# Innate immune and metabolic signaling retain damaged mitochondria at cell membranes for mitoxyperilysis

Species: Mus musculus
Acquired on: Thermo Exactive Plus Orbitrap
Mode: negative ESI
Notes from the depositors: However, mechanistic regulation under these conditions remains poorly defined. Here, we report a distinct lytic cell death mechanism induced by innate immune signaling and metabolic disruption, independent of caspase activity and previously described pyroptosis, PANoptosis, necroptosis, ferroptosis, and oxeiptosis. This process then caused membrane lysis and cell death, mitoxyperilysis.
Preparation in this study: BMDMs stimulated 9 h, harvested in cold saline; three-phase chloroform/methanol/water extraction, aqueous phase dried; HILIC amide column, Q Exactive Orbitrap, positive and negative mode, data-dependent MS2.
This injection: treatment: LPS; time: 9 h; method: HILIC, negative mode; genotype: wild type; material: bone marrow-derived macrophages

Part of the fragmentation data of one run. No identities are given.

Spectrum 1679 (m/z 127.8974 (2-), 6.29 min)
M/Z        RA
127.8975   1000
143.9698   8
114.1339   6
85.0293    6
113.0220   6
107.5598   6
86.7366    5

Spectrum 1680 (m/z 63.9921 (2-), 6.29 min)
M/Z        RA
63.9921    1000
63.9620    11

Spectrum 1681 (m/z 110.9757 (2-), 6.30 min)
M/Z        RA
110.9758   1000
79.9571    91
95.9522    32
67.0184    20
80.9648    20
95.9347    7
91.6332    5

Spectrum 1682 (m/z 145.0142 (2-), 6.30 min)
M/Z        RA
101.0244   1000
145.0144   400
57.0340    114
83.0137    36
101.0608   29
130.9165   29
163.7397   27
123.4567   25
135.5188   25
73.0162    23
56.9779    23
65.4704    22
70.7494    21
57.6737    21
87.6077    21
57.9500    21
57.6722    21
72.2898    21
50.6828    20

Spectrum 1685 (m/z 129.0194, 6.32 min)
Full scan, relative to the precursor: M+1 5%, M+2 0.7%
M/Z        RA
85.0293    1000
129.0195   110

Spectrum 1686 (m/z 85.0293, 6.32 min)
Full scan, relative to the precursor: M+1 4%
M/Z        RA
85.0293    1000
61.9471    7

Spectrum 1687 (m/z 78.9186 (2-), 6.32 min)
M/Z        RA
78.9186    1000

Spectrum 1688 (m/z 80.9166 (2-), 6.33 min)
M/Z        RA
80.9166    1000
80.9649    9

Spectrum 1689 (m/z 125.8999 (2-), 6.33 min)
M/Z        RA
125.8999   1000
125.9289   76

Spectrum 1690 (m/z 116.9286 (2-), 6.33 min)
M/Z        RA
116.9287   1000
99.9259    106
73.0291    18

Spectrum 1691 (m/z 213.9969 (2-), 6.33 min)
M/Z        RA
129.0195   1000
85.0293    754
61.9878    161
132.8679   56
134.8654   41

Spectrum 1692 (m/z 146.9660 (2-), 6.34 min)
M/Z        RA
61.9879    1000
146.9663   32

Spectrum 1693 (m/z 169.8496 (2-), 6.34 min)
M/Z        RA
169.8498   1000
134.8654   281
80.9166    127
132.8679   125
78.9186    42
61.9879    14
96.9376    8
124.1271   8
124.3365   7
85.1903    7
115.4080   7
55.3045    7
125.5725   6
72.0960    6
161.5460   6
153.3284   6
135.6412   6
119.4118   6
94.9236    6
98.4178    6
57.8302    6
100.0562   6

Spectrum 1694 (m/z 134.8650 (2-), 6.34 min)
M/Z        RA
134.8655   1000
134.8948   137
135.0454   9

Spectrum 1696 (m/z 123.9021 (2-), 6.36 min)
M/Z        RA
123.9021   1000
123.9790   8

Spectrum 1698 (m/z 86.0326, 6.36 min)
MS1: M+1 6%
M/Z        RA
86.0327    1000
52.0439    9
64.9520    9
74.9018    9

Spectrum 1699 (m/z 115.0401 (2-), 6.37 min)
M/Z        RA
71.0135    1000
71.0498    741
115.0401   470
97.0295    124

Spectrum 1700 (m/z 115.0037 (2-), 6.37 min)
M/Z        RA
71.0135    1000
71.0499    717
115.0037   454
97.0295    104

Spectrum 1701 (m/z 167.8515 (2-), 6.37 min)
M/Z        RA
167.8517   1000
132.8680   359
78.9186    150
126.5883   11
91.6325    10
176.2242   9
107.2220   9
154.0759   8
97.2173    8
74.3843    8
72.4307    7

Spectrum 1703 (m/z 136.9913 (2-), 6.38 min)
M/Z        RA
136.9915   1000
79.9571    409
93.0346    167
64.9698    85
73.0291    65
59.0133    22
91.6342    16
82.0220    13
72.4301    13
79.5335    11
111.0697   11
70.0981    11
109.8654   11
85.3732    10
57.6861    10
59.6538    10
53.9507    9

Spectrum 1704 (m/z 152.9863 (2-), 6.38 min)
M/Z        RA
120.9602   1000
152.9866   829
79.9571    253
76.9700    136
61.9878    86
108.5905   20

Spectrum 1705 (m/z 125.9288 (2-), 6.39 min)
M/Z        RA
125.8999   1000
125.9289   67

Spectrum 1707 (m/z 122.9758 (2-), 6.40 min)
M/Z        RA
122.9759   1000
79.9571    526
94.9808    482
64.9698    22

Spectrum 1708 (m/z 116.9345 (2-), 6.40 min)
M/Z        RA
116.9344   1000
99.9258    182
73.0291    30

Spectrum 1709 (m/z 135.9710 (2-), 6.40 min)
M/Z        RA
135.9711   1000
109.9421   129
80.9649    76
105.9604   18

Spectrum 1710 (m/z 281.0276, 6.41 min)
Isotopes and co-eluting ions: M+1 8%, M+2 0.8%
M/Z        RA
129.0195   1000
85.0293    680
151.0014   24

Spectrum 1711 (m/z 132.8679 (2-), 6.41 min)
M/Z        RA
132.8680   1000
132.9295   30
133.0022   8

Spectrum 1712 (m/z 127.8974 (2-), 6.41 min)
M/Z        RA
127.8975   1000
91.6337    5

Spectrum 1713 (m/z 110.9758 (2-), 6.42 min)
M/Z        RA
110.9758   1000
79.9571    102
95.9522    25
80.9649    11
95.9345    9
67.0184    9

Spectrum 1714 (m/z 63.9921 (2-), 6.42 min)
M/Z        RA
63.9921    1000
63.9620    10

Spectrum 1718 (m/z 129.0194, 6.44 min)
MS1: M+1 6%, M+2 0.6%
M/Z        RA
85.0293    1000
129.0195   115

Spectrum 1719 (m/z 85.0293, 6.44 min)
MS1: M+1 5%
M/Z        RA
85.0293    1000

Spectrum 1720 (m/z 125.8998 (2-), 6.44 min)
M/Z        RA
125.8998   1000
125.9289   67

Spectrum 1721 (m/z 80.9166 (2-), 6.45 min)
M/Z        RA
80.9166    1000
80.9649    8

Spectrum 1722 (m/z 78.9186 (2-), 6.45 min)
M/Z        RA
78.9186    1000

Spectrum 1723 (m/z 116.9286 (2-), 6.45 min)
M/Z        RA
116.9287   1000
99.9258    110
73.0292    20

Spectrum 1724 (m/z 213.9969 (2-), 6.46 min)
M/Z        RA
129.0195   1000
85.0293    827
61.9879    186
134.8656   44
132.8680   40

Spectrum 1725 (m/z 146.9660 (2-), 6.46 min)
M/Z        RA
61.9879    1000
57.9751    26

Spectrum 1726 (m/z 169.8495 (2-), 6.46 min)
M/Z        RA
169.8498   1000
134.8655   207
80.9166    99
132.8679   83
78.9186    52
61.9879    11
159.9531   8
96.0179    8
184.4760   8
174.2868   8
105.9457   8
83.7998    8
56.9029    8
160.3953   7
184.3596   7
59.5568    7
127.2237   7
131.4054   7
73.4105    7
58.8063    7
135.3291   7
57.6035    7
60.5186    6
54.5105    6
55.6143    6
67.6338    6
60.3392    6
54.9985    6
50.4190    6

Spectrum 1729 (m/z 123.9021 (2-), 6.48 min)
M/Z        RA
123.9022   1000
123.9793   9
